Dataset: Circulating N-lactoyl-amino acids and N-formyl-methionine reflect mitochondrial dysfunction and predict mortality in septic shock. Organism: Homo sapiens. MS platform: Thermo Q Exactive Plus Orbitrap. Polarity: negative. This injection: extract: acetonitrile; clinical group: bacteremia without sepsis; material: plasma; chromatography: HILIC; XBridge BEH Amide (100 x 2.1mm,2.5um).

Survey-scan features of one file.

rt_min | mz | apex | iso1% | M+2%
1.55 | 429.301 | 2.1e5 | - | -
1.55 | 342.265 | 1.4e5 | - | -
1.55 | 279.996 | 1.2e5 | - | -
1.55 | 147.118 | 1.1e5 | - | -
1.55 | 191.002 | 1.1e5 | - | -
1.55 | 181.051 | 8.6e4 | - | -
1.55 | 233.057 | 8.2e4 | - | -
1.55 | 206.034 | 8.0e4 | - | -
1.55 | 802.563 | 6.9e4 | - | -
1.55 | 247.155 | 6.5e4 | - | -
1.55 | 165.019 | 6.1e4 | - | -
1.57 | 352.057 | 7.0e5 | - | -
1.57 | 245.129 | 4.4e5 | - | -
1.57 | 180.103 | 1.8e5 | - | -
1.57 | 227.997 | 1.3e5 | - | -
1.57 | 280.611 | 1.3e5 | 54 | -
1.57 | 797.546 | 5.1e4 | - | -
1.59 | 187.134 | 8.9e5 | 11 | -
1.59 | 271.069 | 8.7e5 | - | -
1.59 | 407.165 | 6.7e5 | - | -
1.59 | 84.009 | 5.5e5 | - | -
1.59 | 315.254 | 4.9e5 | - | -
1.59 | 213.150 | 4.2e5 | - | -
1.59 | 215.165 | 2.2e5 | - | -
1.59 | 108.022 | 2.0e5 | - | -
1.59 | 232.561 | 1.8e5 | - | -
1.59 | 246.576 | 1.5e5 | - | -
1.59 | 387.185 | 1.4e5 | - | -
1.59 | 124.991 | 1.4e5 | - | -
1.59 | 191.108 | 1.3e5 | - | -
1.59 | 266.009 | 9.5e4 | - | -
1.59 | 243.197 | 9.5e4 | - | -
1.59 | 203.997 | 8.5e4 | - | -
1.61 | 98.025 | 8.6e5 | - | -
1.61 | 84.951 | 8.2e5 | - | -
1.61 | 885.550 | 7.8e5 | 59 | 25
1.61 | 202.051 | 7.4e5 | - | -
1.61 | 128.035 | 7.2e5 | 16 | -
1.61 | 96.021 | 7.1e5 | - | -
1.61 | 221.082 | 5.6e5 | - | -
1.61 | 187.049 | 4.8e5 | - | -
1.61 | 509.289 | 4.6e5 | - | -
1.61 | 183.103 | 4.4e5 | - | -
1.61 | 759.566 | 4.3e5 | 42 | -
1.61 | 266.607 | 4.2e5 | 34 | -
1.61 | 113.012 | 4.1e5 | - | -
1.61 | 82.017 | 3.9e5 | - | -
1.61 | 507.273 | 3.3e5 | - | -
1.61 | 311.223 | 2.7e5 | - | -
1.61 | 247.070 | 2.7e5 | - | -
1.61 | 211.134 | 2.7e5 | - | -
1.61 | 109.041 | 2.4e5 | - | -
1.61 | 270.014 | 2.4e5 | - | -
1.61 | 253.145 | 2.4e5 | - | -
1.61 | 243.124 | 2.1e5 | - | -
1.61 | 857.518 | 2.0e5 | - | -
1.61 | 139.051 | 2.0e5 | - | -
1.61 | 185.044 | 1.9e5 | - | -
1.61 | 172.134 | 1.9e5 | - | -
1.61 | 173.118 | 1.9e5 | - | -
1.61 | 169.049 | 1.8e5 | - | -
1.61 | 233.067 | 1.8e5 | - | -
1.61 | 81.022 | 1.8e5 | - | -
1.61 | 790.563 | 1.7e5 | 49 | -
1.61 | 134.061 | 1.6e5 | - | -
1.61 | 313.239 | 1.6e5 | - | -
1.61 | 861.549 | 1.5e5 | - | -
1.61 | 194.082 | 1.5e5 | - | -
1.61 | 124.015 | 1.3e5 | - | -
1.61 | 833.519 | 1.3e5 | - | -
1.61 | 208.976 | 1.3e5 | - | -
1.61 | 287.223 | 1.3e5 | - | -
1.61 | 121.102 | 1.2e5 | - | -
1.61 | 137.036 | 1.1e5 | - | -
1.61 | 209.118 | 1.1e5 | - | -
1.61 | 111.009 | 8.8e4 | - | -
1.61 | 201.150 | 8.2e4 | - | -
1.61 | 135.056 | 7.1e4 | - | -
1.63 | 227.202 | 5.6e5 | - | -
1.63 | 761.582 | 5.5e5 | 40 | -
1.63 | 85.030 | 2.1e5 | - | -
1.63 | 425.201 | 1.5e5 | - | -
1.63 | 439.374 | 1.5e5 | - | -
1.63 | 733.550 | 1.2e5 | - | -
1.63 | 464.314 | 1.1e5 | - | -
1.63 | 608.393 | 1.0e5 | - | -
1.63 | 744.564 | 1.0e5 | - | -
1.63 | 828.598 | 9.4e4 | - | -
1.63 | 802.583 | 7.1e4 | - | -
1.63 | 787.597 | 7.1e4 | - | -
1.63 | 108.046 | 5.9e4 | - | -
1.63 | 869.675 | 4.6e4 | - | -
1.65 | 159.103 | 3.8e5 | - | -
1.65 | 263.129 | 3.0e5 | - | -
1.65 | 628.362 | 2.7e5 | - | -
1.65 | 211.059 | 2.0e5 | - | -
1.65 | 259.119 | 1.3e5 | - | -
1.65 | 336.159 | 1.0e5 | - | -
1.67 | 626.346 | 7.9e5 | 39 | -
1.67 | 208.077 | 7.5e5 | 18 | -
1.67 | 585.331 | 6.2e5 | 34 | -
1.67 | 585.353 | 4.7e5 | 37 | 71
1.67 | 141.092 | 4.1e5 | 10 | -
1.67 | 441.142 | 2.9e5 | - | -
1.67 | 177.040 | 2.8e5 | - | -
1.67 | 254.082 | 2.5e5 | - | -
1.67 | 508.339 | 2.5e5 | - | -
1.67 | 584.358 | 2.4e5 | - | -
1.67 | 652.420 | 1.9e5 | - | -
1.67 | 605.323 | 1.7e5 | - | -
1.67 | 181.087 | 1.5e5 | - | -
1.67 | 187.059 | 1.5e5 | - | -
1.67 | 609.331 | 1.1e5 | - | -
1.67 | 650.405 | 9.9e4 | - | -
1.67 | 197.082 | 9.7e4 | - | -
1.67 | 462.300 | 7.4e4 | - | -
1.67 | 607.337 | 5.4e4 | - | -
1.67 | 110.976 | 3.9e4 | - | -
1.69 | 568.362 | 7.3e5 | 27 | -
1.69 | 526.295 | 5.8e5 | 34 | -
1.69 | 583.337 | 3.6e5 | - | -
1.69 | 600.331 | 3.4e5 | 31 | -
1.69 | 504.309 | 3.3e5 | 30 | -
1.69 | 510.253 | 3.0e5 | - | -
1.69 | 506.324 | 2.5e5 | - | -
1.69 | 624.388 | 2.5e5 | - | -
1.69 | 436.284 | 2.2e5 | - | -
1.69 | 566.346 | 1.8e5 | - | -
1.69 | 528.310 | 1.8e5 | - | -
1.69 | 344.052 | 1.6e5 | - | -
1.69 | 648.389 | 1.4e5 | - | -
1.69 | 253.615 | 1.3e5 | - | -
1.69 | 261.631 | 9.0e4 | - | -
1.69 | 355.167 | 7.0e4 | - | -
1.69 | 128.072 | 4.5e4 | - | -
1.69 | 250.045 | 3.5e4 | - | -
1.69 | 295.808 | 3.0e4 | - | -
1.71 | 502.295 | 6.1e5 | 27 | -
1.71 | 556.326 | 5.1e5 | - | -
1.71 | 581.321 | 5.0e5 | 26 | -
1.71 | 540.331 | 4.4e5 | 25 | -
1.71 | 576.331 | 4.1e5 | - | -
1.71 | 564.331 | 9.9e4 | - | -
1.71 | 409.236 | 7.3e4 | - | -
1.71 | 78.959 | 4.6e4 | - | -
1.73 | 328.162 | 6.6e5 | 35 | -
1.73 | 255.631 | 2.9e5 | 27 | -
1.73 | 540.366 | 1.7e5 | - | -
1.73 | 535.315 | 1.6e5 | - | -
1.73 | 466.294 | 5.1e4 | - | -
1.73 | 233.155 | 3.9e4 | - | -
1.73 | 149.945 | 3.0e4 | - | -
1.75 | 498.263 | 2.1e5 | - | -
1.75 | 586.076 | 1.5e5 | 24 | -
1.75 | 555.306 | 1.1e5 | - | -
1.75 | 584.339 | 6.5e4 | - | -
1.75 | 132.929 | 3.7e4 | - | -
1.77 | 526.315 | 2.6e5 | 28 | -
1.77 | 819.551 | 7.6e4 | 46 | -
1.77 | 821.567 | 6.7e4 | 42 | -
1.77 | 143.991 | 4.9e4 | - | -
1.77 | 642.299 | 4.7e4 | - | -
1.77 | 529.290 | 4.7e4 | - | -
1.77 | 124.984 | 4.1e4 | - | -
1.77 | 329.166 | 3.8e4 | - | -
1.77 | 509.300 | 3.5e4 | - | -
1.79 | 243.899 | 4.4e5 | - | -
1.79 | 129.052 | 2.6e5 | - | -
1.79 | 474.263 | 2.1e5 | 25 | -
1.79 | 161.914 | 1.8e5 | - | -
1.79 | 191.056 | 1.7e5 | - | -
1.79 | 245.895 | 1.6e5 | - | -
1.79 | 847.582 | 8.1e4 | 45 | -
1.79 | 214.033 | 7.5e4 | - | -
1.79 | 164.018 | 3.8e4 | - | -
1.79 | 385.239 | 3.1e4 | - | -
1.81 | 129.051 | 2.8e5 | - | -
1.81 | 885.550 | 1.6e5 | 58 | 24
1.81 | 166.015 | 1.4e5 | - | -
1.81 | 162.940 | 1.1e5 | - | -
1.81 | 450.263 | 8.6e4 | - | -
1.81 | 169.018 | 6.7e4 | - | -
1.81 | 398.124 | 4.9e4 | - | -
1.81 | 216.033 | 4.9e4 | - | -
1.81 | 125.900 | 4.6e4 | - | -
1.81 | 764.556 | 4.3e4 | - | -
1.81 | 871.690 | 3.1e4 | - | -
1.83 | 129.031 | 8.0e5 | 5 | -
1.83 | 177.103 | 2.9e5 | - | -
1.83 | 216.078 | 8.7e4 | - | -
1.83 | 172.088 | 7.0e4 | - | -
1.83 | 416.156 | 4.8e4 | - | -
1.83 | 458.003 | 4.8e4 | - | -
1.83 | 460.000 | 4.4e4 | - | -
1.83 | 861.551 | 4.0e4 | - | -
1.83 | 425.124 | 3.8e4 | - | -
1.83 | 857.518 | 3.7e4 | - | -
1.83 | 89.016 | 3.2e4 | - | -
1.85 | 117.030 | 5.5e5 | - | -
1.85 | 394.056 | 4.7e5 | 13 | -
1.85 | 159.045 | 9.9e4 | - | -
1.85 | 212.099 | 8.3e4 | - | -
1.85 | 243.992 | 6.9e4 | - | -
1.85 | 115.035 | 5.6e4 | - | -
1.85 | 210.082 | 5.3e4 | - | -
1.85 | 377.095 | 4.6e4 | - | -
1.85 | 210.084 | 4.4e4 | - | -
1.85 | 274.079 | 4.1e4 | - | -
1.85 | 130.087 | 3.9e4 | - | -
1.85 | 223.984 | 3.3e4 | - | -
1.85 | 82.030 | 3.2e4 | - | -
1.85 | 240.036 | 2.9e4 | - | -
1.87 | 133.992 | 4.2e5 | - | -
1.87 | 134.007 | 3.6e5 | 7 | -
1.87 | 164.035 | 2.4e5 | - | -
1.87 | 211.084 | 2.1e5 | - | -
1.87 | 249.113 | 1.4e5 | - | -
1.87 | 268.997 | 9.5e4 | - | -
1.87 | 113.097 | 9.0e4 | - | -
1.87 | 245.151 | 8.3e4 | - | -
1.87 | 149.061 | 6.2e4 | - | -
1.87 | 302.099 | 6.1e4 | - | -
1.87 | 179.995 | 5.2e4 | - | -
1.87 | 210.103 | 5.1e4 | - | -
1.87 | 133.051 | 4.9e4 | - | -
1.87 | 101.981 | 4.7e4 | - | -
1.87 | 171.986 | 3.6e4 | - | -
1.87 | 170.068 | 3.3e4 | - | -
1.87 | 80.965 | 3.3e4 | - | -
1.87 | 439.374 | 3.3e4 | - | -
1.87 | 191.083 | 3.1e4 | - | -
1.87 | 257.070 | 3.1e4 | - | -
1.89 | 134.895 | 4.3e5 | - | -
1.89 | 136.892 | 1.6e5 | - | -
1.89 | 171.103 | 1.4e5 | - | -
1.89 | 331.061 | 1.3e5 | - | -
1.89 | 142.062 | 7.6e4 | - | -
1.89 | 339.060 | 6.7e4 | - | -
1.89 | 162.020 | 6.4e4 | - | -
1.89 | 135.895 | 5.7e4 | - | -
1.89 | 125.900 | 5.2e4 | - | -
1.89 | 153.056 | 3.6e4 | - | -
1.91 | 167.837 | 4.6e4 | - | -
1.91 | 538.352 | 4.0e4 | - | -
1.91 | 169.834 | 4.0e4 | - | -
1.91 | 184.044 | 3.3e4 | - | -
1.93 | 222.992 | 7.7e4 | - | -
1.93 | 213.017 | 5.6e4 | - | -
1.93 | 185.130 | 5.5e4 | - | -
1.93 | 136.863 | 4.0e4 | - | -
1.93 | 221.039 | 3.6e4 | - | -
1.93 | 166.984 | 3.5e4 | - | -
1.93 | 609.331 | 3.2e4 | - | -
1.95 | 254.982 | 8.7e5 | 6 | 4
1.95 | 584.357 | 1.4e5 | - | -
1.95 | 610.373 | 7.6e4 | - | -
1.95 | 271.094 | 6.4e4 | - | -
1.95 | 604.326 | 6.0e4 | - | -
1.95 | 160.040 | 5.0e4 | - | -
1.95 | 638.404 | 4.9e4 | - | -
1.95 | 301.087 | 4.6e4 | - | -
1.95 | 367.037 | 4.5e4 | - | -
1.95 | 168.981 | 4.1e4 | - | -
1.95 | 155.032 | 3.9e4 | - | -
1.95 | 189.040 | 3.9e4 | - | -
1.95 | 283.076 | 3.8e4 | - | -
1.95 | 83.036 | 3.7e4 | - | -
1.95 | 606.342 | 3.6e4 | - | -
1.95 | 243.056 | 3.5e4 | - | -
1.95 | 183.066 | 3.3e4 | - | -
1.95 | 126.020 | 3.0e4 | - | -
1.95 | 197.118 | 2.9e4 | - | -
1.97 | 117.044 | 1.1e5 | - | -
1.97 | 582.341 | 9.6e4 | - | -
1.97 | 200.129 | 8.5e4 | - | -
1.97 | 186.077 | 5.7e4 | - | -
1.97 | 199.018 | 4.5e4 | - | -
1.97 | 125.900 | 3.6e4 | - | -
1.97 | 144.030 | 3.4e4 | - | -
1.97 | 171.066 | 3.0e4 | - | -
1.99 | 145.087 | 2.4e5 | - | -
1.99 | 179.035 | 2.1e5 | 13 | -
1.99 | 221.067 | 1.3e5 | - | -
1.99 | 227.129 | 5.6e4 | - | -
1.99 | 182.032 | 4.6e4 | - | -
1.99 | 127.076 | 4.3e4 | - | -
1.99 | 197.022 | 3.9e4 | - | -
1.99 | 95.980 | 3.7e4 | - | -
1.99 | 168.030 | 3.3e4 | - | -
2.01 | 242.176 | 3.3e5 | 15 | -
2.01 | 119.050 | 8.6e4 | - | -
2.01 | 240.101 | 8.5e4 | - | -
2.01 | 320.172 | 7.9e4 | - | -
2.01 | 223.055 | 5.1e4 | - | -
2.01 | 178.015 | 4.2e4 | - | -
2.01 | 389.270 | 3.7e4 | - | -
2.01 | 197.093 | 3.6e4 | - | -
2.01 | 215.092 | 3.0e4 | - | -
2.03 | 197.043 | 1.2e5 | - | -
2.03 | 353.161 | 1.0e5 | 29 | -
2.03 | 125.036 | 1.0e5 | - | -
2.03 | 111.045 | 5.8e4 | - | -
2.03 | 178.815 | 5.5e4 | - | -
2.03 | 558.333 | 4.3e4 | - | -
2.03 | 163.051 | 4.3e4 | - | -
2.03 | 145.041 | 4.2e4 | - | -
2.03 | 250.109 | 3.7e4 | - | -
2.03 | 634.373 | 3.5e4 | - | -
2.05 | 93.035 | 1.6e5 | - | -
2.05 | 219.051 | 8.1e4 | - | -
2.05 | 406.022 | 7.5e4 | - | -
2.05 | 289.093 | 5.6e4 | - | -
2.05 | 209.022 | 4.3e4 | - | -
2.07 | 233.067 | 7.5e5 | 9 | -
2.07 | 885.550 | 1.5e5 | - | -
2.07 | 147.045 | 1.4e5 | - | -
2.07 | 139.040 | 8.4e4 | - | -
2.07 | 240.972 | 7.7e4 | - | -
2.07 | 216.051 | 7.5e4 | - | -
2.07 | 351.020 | 3.8e4 | - | -
2.07 | 163.896 | 3.0e4 | - | -
2.09 | 252.972 | 1.6e5 | - | -
2.09 | 284.050 | 1.6e5 | - | -
2.09 | 286.048 | 1.4e5 | - | -
2.09 | 248.768 | 5.7e4 | - | -
2.09 | 201.113 | 5.5e4 | - | -
2.09 | 171.848 | 4.9e4 | - | -
2.09 | 231.135 | 4.8e4 | - | -
2.09 | 857.518 | 3.6e4 | - | -
2.09 | 124.052 | 3.3e4 | - | -
2.09 | 218.896 | 3.0e4 | - | -
2.09 | 120.909 | 3.0e4 | - | -
2.11 | 222.765 | 1.6e5 | - | -
2.11 | 254.970 | 1.6e5 | - | -
2.11 | 305.679 | 8.7e4 | - | -
2.11 | 602.286 | 8.2e4 | - | -
2.11 | 243.765 | 7.0e4 | - | -
2.11 | 207.066 | 6.2e4 | - | -
2.11 | 317.099 | 4.8e4 | - | -
2.11 | 250.766 | 4.6e4 | - | -
2.11 | 171.114 | 4.2e4 | - | -
2.11 | 221.130 | 4.1e4 | - | -
2.11 | 158.845 | 3.2e4 | - | -
2.11 | 182.840 | 3.2e4 | - | -
2.11 | 331.655 | 3.1e4 | - | -
2.11 | 241.768 | 3.0e4 | - | -
2.13 | 115.004 | 6.7e5 | 5 | -
2.13 | 151.040 | 3.4e5 | - | -
2.13 | 337.004 | 2.9e5 | 11 | 103
2.13 | 182.825 | 2.3e5 | - | -
2.13 | 169.850 | 1.6e5 | - | -
2.13 | 179.844 | 1.4e5 | - | -
2.13 | 181.842 | 1.2e5 | - | -
2.13 | 127.040 | 1.2e5 | - | -
2.13 | 224.763 | 1.1e5 | - | -
2.13 | 184.823 | 1.1e5 | - | -
2.13 | 426.055 | 1.0e5 | - | -
2.13 | 433.087 | 1.0e5 | - | -
2.13 | 375.605 | 9.1e4 | - | -
2.13 | 80.914 | 6.5e4 | - | -
2.13 | 242.970 | 5.7e4 | - | -
2.13 | 377.603 | 5.5e4 | - | -
2.13 | 355.168 | 5.4e4 | - | -
2.13 | 226.956 | 4.0e4 | - | -
2.13 | 80.893 | 3.4e4 | - | -
2.13 | 624.249 | 3.4e4 | - | -
2.13 | 622.252 | 3.1e4 | - | -
2.13 | 162.841 | 3.1e4 | - | -
2.13 | 80.920 | 3.0e4 | - | -
2.13 | 145.014 | 2.9e4 | - | -
2.15 | 574.252 | 3.1e5 | 25 | 90
2.15 | 189.004 | 1.3e5 | - | -
2.15 | 598.252 | 1.2e5 | 33 | 82
2.15 | 301.683 | 1.1e5 | - | -
2.15 | 504.309 | 7.3e4 | - | -
2.15 | 373.607 | 6.5e4 | - | -
2.15 | 600.269 | 6.3e4 | - | -
2.15 | 160.843 | 6.2e4 | - | -
2.15 | 176.850 | 6.0e4 | - | -
2.15 | 83.014 | 4.1e4 | - | -
2.15 | 245.764 | 4.0e4 | - | -
2.15 | 228.954 | 3.5e4 | - | -
2.15 | 162.920 | 3.5e4 | - | -
2.15 | 299.685 | 3.5e4 | - | -
2.15 | 268.930 | 3.4e4 | - | -
2.15 | 270.928 | 3.3e4 | - | -
2.17 | 303.681 | 1.4e5 | - | -
2.17 | 435.085 | 8.9e4 | - | -
2.17 | 602.262 | 7.6e4 | - | -
2.17 | 220.767 | 7.4e4 | - | -
2.17 | 861.549 | 4.5e4 | - | -
2.17 | 528.310 | 4.1e4 | - | -
2.19 | 100.004 | 5.6e5 | 4 | -
2.19 | 167.852 | 1.1e5 | - | -
2.19 | 604.282 | 9.1e4 | 29 | -
2.19 | 262.070 | 5.3e4 | - | -
2.19 | 207.078 | 3.9e4 | - | -
2.21 | 230.977 | 4.2e5 | 8 | 109
2.21 | 197.057 | 1.7e5 | - | -
2.21 | 257.078 | 9.8e4 | - | -
